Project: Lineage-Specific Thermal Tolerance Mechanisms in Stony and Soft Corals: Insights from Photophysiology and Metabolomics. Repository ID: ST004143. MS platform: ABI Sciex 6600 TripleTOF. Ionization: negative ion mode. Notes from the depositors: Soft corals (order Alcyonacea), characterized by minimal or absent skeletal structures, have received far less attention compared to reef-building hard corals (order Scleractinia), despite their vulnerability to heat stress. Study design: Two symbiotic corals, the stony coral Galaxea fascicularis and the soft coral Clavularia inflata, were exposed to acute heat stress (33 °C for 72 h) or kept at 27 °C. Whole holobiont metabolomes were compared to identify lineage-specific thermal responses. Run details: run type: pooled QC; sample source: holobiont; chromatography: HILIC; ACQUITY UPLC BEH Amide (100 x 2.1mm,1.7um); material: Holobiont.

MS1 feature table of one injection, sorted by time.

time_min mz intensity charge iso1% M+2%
1.75 72.045 7.5e5 - - -
1.75 85.008 7.5e5 - - -
1.76 210.077 1.9e6 - - -
1.76 134.895 1.4e6 - - -
1.76 151.015 1.2e6 - - -
1.76 844.569 1.2e6 - - -
1.76 910.579 1.1e6 - - -
1.76 125.036 8.2e5 - - -
1.76 904.608 7.4e5 - - -
1.76 265.083 7.3e5 - - -
1.77 274.057 1.0e7 - - -
1.77 898.618 8.1e6 1 52 -
1.77 345.094 2.9e6 - - -
1.77 794.608 1.8e6 1 54 -
1.77 1057.537 1.8e6 1 55 -
1.77 735.534 1.6e6 - - -
1.77 737.543 1.3e6 - - -
1.77 912.594 1.3e6 1 59 -
1.77 779.583 1.2e6 - - -
1.77 530.370 1.1e6 - - -
1.77 667.334 8.4e5 - - -
1.78 902.600 3.7e6 - - -
1.78 884.559 2.2e6 - - -
1.78 884.610 2.0e6 1 53 -
1.78 1033.537 1.8e6 - - -
1.78 634.381 1.8e6 - - -
1.78 157.012 1.7e6 - - -
1.78 636.397 1.5e6 - - -
1.78 478.365 1.4e6 - - -
1.78 327.218 8.6e5 - - -
1.78 206.022 7.3e5 - - -
1.79 870.586 3.5e6 1 56 -
1.79 908.566 1.2e6 1 60 -
1.79 896.605 8.8e5 - - -
1.79 449.150 7.0e5 - - -
1.80 290.052 3.5e6 - - -
1.80 888.595 2.8e6 1 53 -
1.80 308.063 2.4e6 - - -
1.80 708.510 1.3e6 - - -
1.82 196.011 7.7e6 - - -
1.82 141.031 4.9e6 - - -
1.82 903.604 2.1e6 - - -
1.82 886.579 1.5e6 1 64 -
1.82 641.319 1.5e6 - - -
1.82 275.060 1.2e6 - - -
1.82 890.609 1.1e6 - - -
1.82 552.331 1.1e6 - - -
1.82 652.419 1.1e6 - - -
1.82 709.516 1.0e6 - - -
1.82 171.068 9.1e5 - - -
1.83 1059.552 1.9e6 - - -
1.83 172.063 9.4e5 - - -
1.83 177.990 6.9e5 - - -
1.84 613.287 1.1e7 1 37 -
1.84 615.302 2.8e6 1 37 -
1.84 545.253 1.8e6 - - -
1.84 595.334 1.7e6 - - -
1.84 201.150 1.6e6 - - -
1.84 176.035 1.1e6 - - -
1.84 330.083 9.3e5 - - -
1.84 727.503 8.9e5 - - -
1.84 85.008 7.4e5 - - -
1.85 279.233 9.4e5 - - -
1.86 756.554 1.2e6 - - -
1.86 569.297 1.0e6 - - -
1.86 403.189 9.8e5 - - -
1.86 148.052 8.0e5 - - -
1.87 862.581 4.3e6 1 51 17
1.87 860.566 4.2e6 1 48 -
1.87 253.093 3.9e6 - - -
1.87 254.104 1.3e6 - - -
1.87 698.486 1.2e6 - - -
1.87 491.323 9.2e5 - - -
1.87 784.579 8.9e5 - - -
1.87 167.046 7.9e5 - - -
1.87 837.614 7.0e5 - - -
1.88 437.304 7.1e6 1 25 -
1.88 509.275 3.6e6 1 27 -
1.88 228.051 3.4e6 - - -
1.88 275.202 3.1e6 - - -
1.88 552.282 2.2e6 - - -
1.88 326.099 1.2e6 - - -
1.88 758.570 1.1e6 - - -
1.88 260.942 1.1e6 - - -
1.88 193.087 9.0e5 - - -
1.89 369.130 1.6e7 1 18 -
1.89 337.899 8.2e6 - - -
1.89 291.911 5.8e6 - - -
1.89 558.194 3.2e6 - - -
1.89 273.186 2.1e6 - - -
1.89 588.205 1.9e6 - - -
1.89 381.097 1.4e6 - - -
1.89 205.025 1.2e6 - - -
1.89 725.511 1.1e6 - - -
1.89 726.516 9.8e5 - - -
1.90 289.913 5.6e6 - - -
1.90 574.189 3.1e6 - - -
1.90 552.227 2.3e6 - - -
1.90 165.989 2.0e6 - - -
1.90 450.334 2.0e6 - - -
1.90 541.269 1.9e6 - - -
1.90 900.632 1.9e6 - - -
1.90 306.082 1.8e6 - - -
1.90 602.464 1.5e6 - - -
1.90 337.104 1.2e6 - - -
1.90 188.047 9.8e5 - - -
1.91 340.898 1.4e7 1 10 -
1.91 292.913 9.7e6 1 11 104
1.91 333.207 5.3e6 1 25 -
1.91 208.062 4.9e6 - - -
1.91 117.021 3.7e6 - - -
1.91 309.207 3.3e6 - - -
1.91 127.015 2.5e6 - - -
1.91 193.000 1.7e6 - - -
1.91 353.099 1.7e6 - - -
1.91 277.068 1.5e6 - - -
1.91 136.015 1.5e6 - - -
1.91 749.533 1.4e6 - - -
1.91 594.342 1.4e6 - - -
1.91 511.291 1.1e6 - - -
1.91 706.475 1.1e6 - - -
1.93 89.024 9.3e6 - - -
1.93 160.038 4.4e6 - - -
1.93 236.990 4.2e6 - - -
1.93 275.077 2.9e6 - - -
1.93 355.078 2.7e6 - - -
1.93 115.040 2.7e6 - - -
1.93 80.965 2.2e6 - - -
1.93 423.288 2.2e6 - - -
1.93 438.334 1.5e6 - - -
1.93 248.963 1.4e6 - - -
1.93 533.233 1.4e6 - - -
1.93 313.104 1.2e6 - - -
1.93 126.905 1.2e6 - - -
1.94 73.029 1.4e7 - - -
1.94 337.239 4.8e6 - - -
1.94 85.029 4.6e6 - - -
1.94 280.058 4.0e6 - - -
1.94 517.305 3.6e6 - - -
1.94 365.197 3.5e6 - - -
1.94 207.051 3.0e6 - - -
1.94 319.228 2.6e6 - - -
1.94 323.099 2.4e6 - - -
1.94 796.631 2.0e6 - - -
1.94 263.031 2.0e6 - - -
1.94 234.062 1.9e6 - - -
1.94 522.273 1.8e6 - - -
1.94 699.495 1.7e6 - - -
1.94 223.036 1.6e6 - - -
1.94 818.592 1.6e6 1 52 -
1.94 180.067 1.5e6 - - -
1.94 208.046 1.4e6 - - -
1.94 197.013 1.4e6 - - -
1.94 741.529 1.4e6 - - -
1.94 538.267 1.2e6 - - -
1.94 212.956 1.1e6 - - -
1.94 77.013 1.1e6 - - -
1.94 225.030 1.1e6 - - -
1.94 215.056 9.5e5 - - -
1.95 886.626 1.3e7 1 46 11
1.95 97.029 1.3e7 - - -
1.95 131.035 1.2e7 - - -
1.95 782.615 1.1e7 1 60 16
1.95 108.020 7.0e6 - - -
1.95 83.014 6.4e6 - - -
1.95 125.024 5.9e6 - - -
1.95 349.202 5.4e6 1 21 -
1.95 267.982 4.7e6 - - -
1.95 95.014 4.6e6 - - -
1.95 307.191 4.5e6 - - -
1.95 269.981 3.3e6 - - -
1.95 335.223 3.3e6 - - -
1.95 181.062 2.7e6 - - -
1.95 260.078 2.3e6 - - -
1.95 235.057 2.3e6 - - -
1.95 260.041 2.0e6 - - -
1.95 378.094 2.0e6 - - -
1.95 588.449 1.8e6 - - -
1.95 165.031 1.7e6 - - -
1.95 409.273 1.4e6 - - -
1.95 526.169 1.3e6 - - -
1.95 739.515 1.1e6 - - -
1.95 289.181 1.1e6 - - -
1.95 126.020 1.1e6 - - -
1.96 872.610 4.1e6 1 51 -
1.96 237.052 3.6e6 - - -
1.96 768.599 3.2e6 1 52 -
1.96 892.298 2.3e6 - - -
1.96 303.160 1.9e6 - - -
1.96 497.148 1.9e6 - - -
1.96 371.109 1.5e6 - - -
1.96 491.289 1.5e6 - - -
1.96 272.078 1.3e6 - - -
1.96 261.007 1.2e6 - - -
1.96 193.062 8.5e5 - - -
1.97 287.165 1.3e7 1 20 -
1.97 152.986 1.2e7 - - -
1.97 694.220 1.1e7 1 23 19
1.97 170.997 8.3e6 - - -
1.97 119.976 6.7e6 - - -
1.97 494.239 5.8e6 - - -
1.97 243.175 5.3e6 - - -
1.97 347.186 3.7e6 - - -
1.97 367.213 3.3e6 - - -
1.97 323.186 3.2e6 - - -
1.97 1088.364 2.8e6 - - -
1.97 295.075 2.4e6 - - -
1.97 226.037 2.4e6 - - -
1.97 259.170 2.3e6 - - -
1.97 637.429 2.1e6 - - -
1.97 327.218 2.1e6 - - -
1.97 331.192 1.6e6 - - -
1.97 290.088 1.5e6 - - -
1.97 413.158 1.3e6 - - -
1.97 283.094 1.2e6 - - -
1.97 295.914 1.1e6 - - -
1.97 458.276 1.0e6 - - -
1.97 377.233 9.3e5 - - -
1.98 79.957 8.0e6 - - -
1.98 265.056 4.1e6 - - -
1.98 610.407 3.6e6 1 34 51
1.98 432.108 1.8e6 - - -
1.98 97.948 1.7e6 - - -
1.98 72.017 1.4e6 - - -
1.98 754.584 1.3e6 - - -
1.98 208.036 1.2e6 - - -
1.98 844.577 1.2e6 - - -
1.98 405.152 1.1e6 - - -
1.98 161.036 9.7e5 - - -
1.98 216.981 9.6e5 - - -
1.99 351.218 9.1e6 1 27 -
1.99 256.086 7.7e6 - - -
1.99 891.292 6.5e6 - - -
1.99 184.045 6.1e6 - - -
1.99 284.045 4.4e6 - - -
1.99 76.012 2.8e6 - - -
1.99 181.042 2.0e6 - - -
1.99 533.372 1.6e6 - - -
1.99 381.265 1.1e6 - - -
1.99 209.118 1.0e6 - - -
2.00 664.428 9.5e6 1 33 -
2.00 355.115 4.3e6 - - -
2.00 259.061 2.8e6 - - -
2.00 325.202 2.2e6 - - -
2.00 211.098 1.8e6 - - -
2.00 596.394 1.6e6 - - -
2.00 295.228 1.3e6 - - -
2.00 756.554 1.1e6 - - -
2.01 560.417 1.4e7 1 40 -
2.01 830.563 8.5e6 1 54 18
2.01 183.053 6.5e6 - - -
2.01 464.386 5.4e6 1 30 -
2.01 535.304 2.9e6 - - -
2.01 309.058 1.8e6 - - -
2.01 649.237 1.3e6 - - -
2.01 330.083 1.2e6 - - -
2.01 110.940 1.1e6 - - -
2.02 726.552 1.3e7 1 45 14
2.02 582.378 8.2e6 1 35 37
2.02 239.071 7.2e6 - - -
2.02 437.375 5.5e6 1 31 -
2.02 519.357 1.2e6 - - -
2.02 72.269 1.2e6 - - -
2.02 348.084 1.0e6 - - -
2.02 148.052 9.7e5 - - -
2.04 609.398 4.7e6 - - -
2.04 423.359 3.1e6 - - -
2.04 240.088 2.1e6 - - -
2.04 781.279 1.3e6 - - -
2.04 656.231 1.2e6 - - -
2.04 297.244 1.0e6 - - -
2.04 236.068 9.1e5 - - -
2.05 306.120 1.4e7 1 12 -
2.05 431.167 1.0e7 1 23 -
2.05 231.087 3.6e6 - - -
2.05 315.197 3.3e6 1 31 -
2.05 135.045 3.2e6 - - -
2.05 636.396 2.8e6 - - -
2.05 450.370 2.7e6 - - -
2.05 816.543 2.5e6 - - -
2.05 271.228 2.5e6 - - -
2.05 540.283 1.9e6 - - -
2.05 589.408 1.9e6 - - -
2.05 288.109 1.9e6 - - -
2.05 321.171 1.6e6 - - -
2.05 642.390 1.5e6 - - -
2.05 698.517 1.5e6 - - -
2.05 491.178 1.3e6 - - -
2.05 677.370 1.3e6 - - -
2.05 304.069 1.2e6 - - -
2.05 482.261 1.0e6 - - -
2.05 192.031 8.4e5 - - -
2.06 230.013 1.5e7 1 11 -
2.06 712.537 9.1e6 1 40 -
2.06 200.986 6.1e6 - - -
2.06 195.103 5.2e6 - - -
2.06 230.997 4.2e6 - - -
2.06 202.072 4.2e6 - - -
2.06 635.221 3.8e6 1 35 -
2.06 358.162 3.6e6 - - -
2.06 392.146 2.9e6 - - -
2.06 153.067 1.8e6 - - -
2.06 342.167 1.5e6 - - -
2.06 642.216 1.5e6 - - -
2.06 233.118 1.5e6 - - -
2.06 620.231 1.5e6 - - -
2.06 213.113 1.5e6 - - -
2.06 169.087 1.5e6 - - -
2.06 84.009 1.5e6 - - -
2.06 688.257 1.4e6 - - -
2.06 544.385 1.4e6 - - -
2.06 165.056 1.4e6 - - -
2.06 377.246 1.2e6 - - -
2.06 297.171 9.5e5 - - -
2.06 179.046 9.5e5 - - -
2.06 189.129 9.4e5 - - -
2.07 532.386 1.5e7 1 29 -
2.07 478.331 7.3e6 1 31 -
2.07 269.212 6.3e6 1 16 26
2.07 883.534 5.1e6 1 51 -
2.07 619.373 4.6e6 1 29 -
2.07 132.045 3.4e6 - - -
2.07 120.020 1.8e6 - - -
2.07 200.068 1.5e6 - - -
2.07 88.004 1.3e6 - - -
2.07 94.005 1.3e6 - - -
2.08 409.344 5.7e6 1 25 -
2.08 436.355 4.8e6 1 22 -
2.08 491.326 2.9e6 - - -
2.08 263.114 1.9e6 - - -
2.08 767.264 1.6e6 - - -
2.08 681.263 1.4e6 - - -
2.08 162.056 1.2e6 - - -
2.09 71.014 1.4e7 - - -
2.09 274.003 1.2e7 1 11 -
2.09 120.009 6.4e6 - - -
2.09 273.073 2.5e6 - - -
2.09 421.273 1.8e6 - - -
2.09 393.192 1.6e6 - - -
2.09 881.518 1.5e6 - - -
2.09 485.178 1.5e6 - - -
2.09 488.334 1.3e6 - - -
2.09 498.198 1.2e6 - - -
2.09 243.197 1.1e6 - - -
2.09 171.030 1.0e6 - - -
2.09 186.041 9.1e5 - - -
2.09 381.228 7.9e5 - - -
2.09 99.045 7.9e5 - - -
2.10 518.370 8.4e6 1 32 -
2.10 214.018 3.4e6 - - -
2.10 112.004 1.1e6 - - -
2.10 464.314 1.1e6 - - -
2.10 118.927 8.7e5 - - -
2.10 95.980 7.6e5 - - -
2.10 151.026 7.5e5 - - -
2.11 103.015 1.2e7 - - -
2.11 405.040 6.7e6 1 20 -
2.11 96.977 4.0e6 - - -
2.11 196.061 3.8e6 - - -
2.11 248.582 3.4e6 - - -
2.11 154.015 2.5e6 - - -
2.11 127.051 2.5e6 - - -
2.11 109.041 2.4e6 - - -
2.11 188.398 2.3e6 - - -
2.11 492.310 2.0e6 - - -
2.11 121.030 1.9e6 - - -
2.11 341.030 1.8e6 - - -
2.11 153.031 1.7e6 - - -
2.11 363.180 1.6e6 - - -
2.11 538.212 1.5e6 - - -
2.11 255.088 1.5e6 - - -
2.11 885.553 1.4e6 - - -
2.11 738.508 1.2e6 - - -
2.11 161.010 1.1e6 - - -
2.11 666.498 1.0e6 - - -
2.11 953.528 7.6e5 - - -
2.12 157.062 1.4e7 - - -
2.12 308.037 2.4e6 - - -
2.12 183.041 2.2e6 - - -
2.12 373.115 1.3e6 - - -
2.12 477.310 9.8e5 - - -
2.12 610.232 8.1e5 - - -
2.12 167.071 8.0e5 - - -
2.13 129.019 5.2e6 - - -
2.13 523.255 1.4e6 - - -
2.13 497.167 1.3e6 - - -
2.13 260.023 1.1e6 - - -
2.13 253.093 1.0e6 - - -
2.13 334.105 8.0e5 - - -
2.15 409.043 1.9e6 - - -
2.15 104.025 1.6e6 - - -
2.15 188.047 1.1e6 - - -
2.15 147.030 1.1e6 - - -
2.15 243.992 1.0e6 - - -
2.15 144.057 9.0e5 - - -
2.15 765.483 8.2e5 - - -
2.15 238.012 7.5e5 - - -
2.16 135.020 8.6e6 - - -
2.16 89.014 8.1e6 - - -
2.16 541.386 2.2e6 - - -
